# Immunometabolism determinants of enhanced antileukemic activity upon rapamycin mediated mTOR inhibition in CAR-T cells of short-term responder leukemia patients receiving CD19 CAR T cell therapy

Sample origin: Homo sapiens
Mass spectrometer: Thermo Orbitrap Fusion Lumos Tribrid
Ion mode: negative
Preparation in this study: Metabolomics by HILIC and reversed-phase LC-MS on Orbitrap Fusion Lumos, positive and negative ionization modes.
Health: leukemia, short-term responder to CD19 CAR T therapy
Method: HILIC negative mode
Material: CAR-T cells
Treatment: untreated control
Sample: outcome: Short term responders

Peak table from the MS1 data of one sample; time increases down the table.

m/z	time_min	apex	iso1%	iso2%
265.0565	6.66	2.8e5	12	-
714.5091	6.67	1.9e5	44	-
237.0617	6.69	8.1e4	-	-
215.0020	6.69	1.6e5	-	-
116.9341	6.69	1.1e5	-	-
112.9808	6.69	6.3e4	-	-
236.0964	6.70	6.1e4	-	-
278.1847	6.70	4.7e4	-	-
288.0239	6.70	4.6e4	-	-
270.2156	6.74	4.7e4	-	-
213.0768	6.74	4.7e4	-	-
134.8947	6.76	1.3e5	-	-
337.2363	6.76	7.6e4	-	-
265.9468	6.76	6.8e4	-	-
285.8879	6.76	5.6e4	-	-
287.9793	6.77	2.1e5	-	-
112.9820	6.77	5.1e4	-	-
116.9340	6.78	1.2e5	-	-
122.9791	6.78	5.2e4	-	-
340.2033	6.81	1.2e5	-	-
133.0506	6.82	6.0e4	-	-
112.0041	6.83	4.8e4	-	-
213.1133	6.83	4.8e4	-	-
114.9206	6.83	4.4e4	-	-
688.4935	6.84	1.8e5	44	-
375.1791	6.84	8.8e4	-	-
471.2238	6.84	5.9e4	-	-
171.0775	6.85	1.4e5	-	-
291.1999	6.85	7.5e4	-	-
173.0042	6.85	4.5e4	-	-
263.9399	6.86	3.1e5	-	-
263.9498	6.86	1.9e5	-	-
267.0905	6.86	1.7e5	-	-
241.9963	6.86	1.3e5	-	-
365.2675	6.86	1.2e5	33	-
256.9611	6.86	7.0e4	-	-
111.0313	6.86	5.2e4	-	-
112.9892	6.87	1.1e5	-	-
112.9903	6.87	1.1e5	-	-
255.0875	6.87	5.3e4	-	-
